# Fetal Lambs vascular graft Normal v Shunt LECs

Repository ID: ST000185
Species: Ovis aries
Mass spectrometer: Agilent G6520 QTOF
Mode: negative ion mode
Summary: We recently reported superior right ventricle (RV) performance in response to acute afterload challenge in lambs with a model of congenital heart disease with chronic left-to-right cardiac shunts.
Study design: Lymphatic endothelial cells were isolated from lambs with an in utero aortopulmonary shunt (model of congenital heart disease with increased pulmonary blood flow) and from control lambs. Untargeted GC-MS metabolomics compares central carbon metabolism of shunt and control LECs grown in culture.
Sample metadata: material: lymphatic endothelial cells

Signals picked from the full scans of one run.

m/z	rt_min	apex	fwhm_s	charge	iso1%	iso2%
452.813	17.61	2.8e3	25	-	-	-
350.826	17.61	2.8e3	59	-	-	-
640.703	17.61	2.2e3	45	-	-	-
312.868	17.63	1.9e3	4	-	-	-
762.650	17.63	1.4e3	40	-	-	-
566.781	17.63	1.4e3	38	-	-	-
416.811	17.64	1.4e3	22	-	-	-
256.895	17.66	2.0e3	11	-	-	-
626.715	17.68	2.2e3	50	-	-	-
196.921	17.69	2.5e3	6	-	-	-
532.834	17.69	2.3e3	13	-	-	-
414.830	17.69	2.2e3	16	-	-	-
372.818	17.73	2.6e3	16	-	-	-
248.972	17.74	4.2e3	73	-	-	-
178.883	17.76	2.1e3	5	-	-	-
258.868	17.78	2.3e3	11	-	-	-
247.057	17.78	1.9e3	9	-	-	-
362.050	17.79	4.9e3	7	1	16	-
494.794	17.79	1.8e3	8	-	-	-
633.122	17.79	1.4e3	10	-	-	-
229.046	17.79	1.3e3	6	-	-	-
77.040	17.81	3.0e3	10	-	-	-
120.037	17.81	1.5e3	9	-	-	-
298.854	17.84	1.7e3	31	-	-	-
412.814	17.86	2.8e3	4	-	-	-
196.912	17.86	2.7e3	8	-	-	-
276.868	17.86	2.7e3	11	-	-	-
396.828	17.86	1.9e3	32	-	-	-
260.888	17.86	1.5e3	7	-	-	-
244.964	17.89	1.5e3	26	-	-	-
234.899	17.89	1.5e3	25	-	-	-
272.855	17.89	1.4e3	7	-	-	-
414.808	17.91	1.8e3	8	-	-	-
194.883	17.91	1.4e3	25	-	-	-
256.878	17.93	2.7e3	14	-	-	-
240.889	17.93	2.6e3	117	-	-	-
254.897	17.93	2.3e3	16	1	22	-
278.850	17.94	2.1e3	11	-	-	-
262.873	17.94	1.9e3	62	-	-	-
310.871	17.94	1.7e3	8	-	-	-
356.836	17.94	1.3e3	9	-	-	-
276.864	17.96	2.4e3	33	-	-	-
260.884	17.96	2.1e3	47	-	-	-
171.136	17.96	1.3e3	12	-	-	-
154.942	17.98	3.4e3	13	-	-	-
354.836	17.98	1.5e3	28	-	-	-
180.930	17.98	1.5e3	11	-	-	-
178.975	17.99	2.1e3	7	-	-	-
400.792	17.99	1.9e3	15	-	-	-
214.938	17.99	1.6e3	31	-	-	-
296.856	17.99	1.4e3	40	-	-	-
418.808	18.01	1.4e3	28	-	-	-
472.812	18.03	1.4e3	8	-	-	-
256.884	18.04	2.4e3	11	-	-	-
310.874	18.04	1.6e3	15	-	-	-
179.013	18.06	1.9e3	6	-	-	-
368.833	18.08	1.4e3	66	-	-	-
176.983	18.09	1.5e3	74	-	-	-
250.957	18.13	2.1e3	13	-	-	-
134.035	18.13	1.3e3	9	-	-	-
179.016	18.14	2.2e3	11	-	-	-
173.007	18.14	2.1e3	15	-	-	-
87.009	18.14	1.6e3	10	-	-	-
219.019	18.14	1.5e3	11	-	-	-
129.019	18.16	3.1e3	12	-	-	-
310.976	18.16	2.8e3	8	-	-	-
348.933	18.16	2.2e3	13	-	-	-
370.918	18.16	1.6e3	11	-	-	-
266.929	18.16	1.5e3	13	-	-	-
410.832	18.16	1.4e3	33	-	-	-
235.002	18.18	4.4e3	19	-	-	-
228.971	18.18	3.3e3	12	-	-	-
332.958	18.18	2.0e3	14	-	-	-
354.946	18.18	1.3e3	15	-	-	-
212.999	18.19	3.0e3	11	-	-	-
370.914	18.19	1.4e3	10	-	-	-
171.138	18.21	1.4e3	209	-	-	-
252.901	18.23	2.2e3	29	-	-	-
212.882	18.24	1.3e3	22	-	-	-
196.908	18.26	2.7e3	10	-	-	-
244.909	18.28	1.3e3	5	-	-	-
180.932	18.29	1.6e3	19	-	-	-
414.807	18.31	1.8e3	35	-	-	-
342.827	18.31	1.4e3	29	-	-	-
178.973	18.33	1.7e3	105	-	-	-
400.792	18.33	1.5e3	16	-	-	-
272.856	18.33	1.3e3	10	-	-	-
398.808	18.33	1.3e3	11	-	-	-
278.850	18.36	2.1e3	50	-	-	-
292.846	18.36	1.6e3	12	3	31	-
236.874	18.38	3.0e3	9	-	-	-
132.936	18.38	1.9e3	146	-	-	-
742.067	18.38	1.6e3	11	1	30	-
178.975	18.38	1.6e3	11	-	-	-
192.994	18.39	2.6e3	9	-	-	-
452.094	18.41	4.1e3	12	1	25	13
326.850	18.41	1.9e3	59	-	-	-
579.023	18.41	1.6e3	11	1	35	-
244.905	18.41	1.3e3	37	-	-	-
273.131	18.43	1.4e3	12	-	-	-
314.837	18.43	1.4e3	24	-	-	-
216.875	18.48	1.4e3	20	-	-	-
384.813	18.51	1.4e3	33	-	-	-
685.198	18.53	3.5e3	15	1	36	20
310.874	18.53	1.6e3	39	-	-	-
400.795	18.53	1.6e3	10	-	-	-
214.939	18.53	1.5e3	33	-	-	-
298.854	18.53	1.5e3	16	-	-	-
192.998	18.54	2.3e3	25	-	-	-
342.823	18.56	1.5e3	15	-	-	-
173.004	18.56	1.4e3	11	-	-	-
706.993	18.58	1.4e3	112	-	-	-
129.020	18.59	2.5e3	10	-	-	-
256.884	18.61	2.6e3	36	-	-	-
416.803	18.64	1.8e3	46	-	-	-
336.878	18.64	1.3e3	8	-	-	-
314.839	18.69	1.5e3	29	-	-	-
196.911	18.74	2.4e3	9	-	-	-
192.890	18.76	1.4e3	66	-	-	-
234.898	18.76	1.3e3	22	-	-	-
254.898	18.79	2.4e3	47	-	-	-
272.859	18.79	1.4e3	10	-	-	-
336.883	18.86	1.5e3	7	-	-	-
414.810	18.88	2.0e3	98	-	-	-
400.795	18.88	1.4e3	31	-	-	-
354.838	18.88	1.4e3	54	-	-	-
262.873	18.89	1.6e3	25	-	-	-
196.913	18.93	2.5e3	15	-	-	-
352.855	18.93	2.2e3	63	-	-	-
176.938	18.93	1.6e3	33	-	-	-
278.852	18.93	1.5e3	16	-	-	-
336.879	18.96	1.6e3	11	-	-	-
234.902	18.98	1.6e3	13	-	-	-
396.831	18.98	1.6e3	35	-	-	-
236.880	18.99	2.6e3	65	-	-	-
402.995	19.01	3.5e3	11	-	-	-
158.942	19.01	2.2e3	53	-	-	-
194.943	19.01	1.7e3	50	-	-	-
180.930	19.01	1.7e3	27	-	-	-
402.991	19.03	3.3e3	16	-	-	-
194.883	19.03	1.4e3	12	-	-	-
254.901	19.06	2.4e3	53	-	-	-
605.997	19.08	1.4e3	182	-	-	-
545.980	19.11	2.6e3	11	-	-	-
561.954	19.11	1.5e3	11	-	-	-
485.957	19.11	1.5e3	8	-	-	-
346.054	19.13	3.1e3	11	1	19	-
176.935	19.13	2.0e3	83	-	-	-
583.936	19.13	1.6e3	11	-	-	-
463.976	19.14	3.0e3	11	1	18	-
352.859	19.14	2.1e3	8	-	-	-
336.883	19.14	1.9e3	48	-	-	-
463.020	19.14	1.5e3	12	-	-	-
416.808	19.18	1.9e3	44	1	23	-
244.964	19.19	1.8e3	71	-	-	-
158.941	19.21	1.9e3	74	-	-	-
214.937	19.21	1.7e3	48	-	-	-
234.902	19.21	1.4e3	6	-	-	-
166.023	19.21	1.4e3	94	-	-	-
232.908	19.24	2.4e3	22	-	-	-
194.881	19.24	1.4e3	11	-	-	-
256.889	19.26	2.9e3	56	-	-	-
248.970	19.29	2.1e3	10	-	-	-
192.891	19.29	1.4e3	24	-	-	-
234.906	19.31	1.7e3	24	-	-	-
192.887	19.36	1.5e3	35	-	-	-
192.993	19.48	2.3e3	9	-	-	-
232.909	19.53	2.2e3	6	-	-	-
258.887	19.53	1.3e3	19	-	-	-
354.845	19.53	1.3e3	11	-	-	-
248.971	19.56	2.1e3	58	-	-	-
272.865	19.56	1.5e3	6	-	-	-
276.871	19.58	1.6e3	33	-	-	-
352.855	19.58	1.6e3	32	-	-	-
416.809	19.59	1.8e3	46	-	-	-
176.983	19.59	1.4e3	61	-	-	-
196.910	19.61	2.1e3	29	-	-	-
396.831	19.61	1.3e3	19	-	-	-
134.925	19.63	1.8e3	39	-	-	-
278.851	19.69	1.3e3	8	-	-	-
180.929	19.71	1.5e3	42	-	-	-
176.933	19.71	1.4e3	38	-	-	-
252.903	19.73	2.1e3	31	-	-	-
320.062	19.73	1.6e3	11	-	-	-
234.905	19.74	1.4e3	25	-	-	-
412.819	19.76	1.6e3	10	-	-	-
254.897	19.78	2.0e3	7	-	-	-
416.815	19.78	1.3e3	13	-	-	-
192.992	19.79	2.0e3	17	-	-	-
214.938	19.84	1.4e3	11	-	-	-
194.881	19.86	1.9e3	53	-	-	-
352.851	19.86	1.4e3	79	-	-	-
232.919	19.93	2.4e3	41	-	-	-
442.016	19.94	3.1e3	12	-	-	-
179.012	19.94	2.6e3	109	-	-	-
605.997	20.06	1.5e3	89	-	-	-
198.917	20.06	1.5e3	7	-	-	-
256.894	20.08	2.8e3	70	-	-	-
252.904	20.09	2.1e3	127	-	-	-
180.926	20.11	1.3e3	11	-	-	-
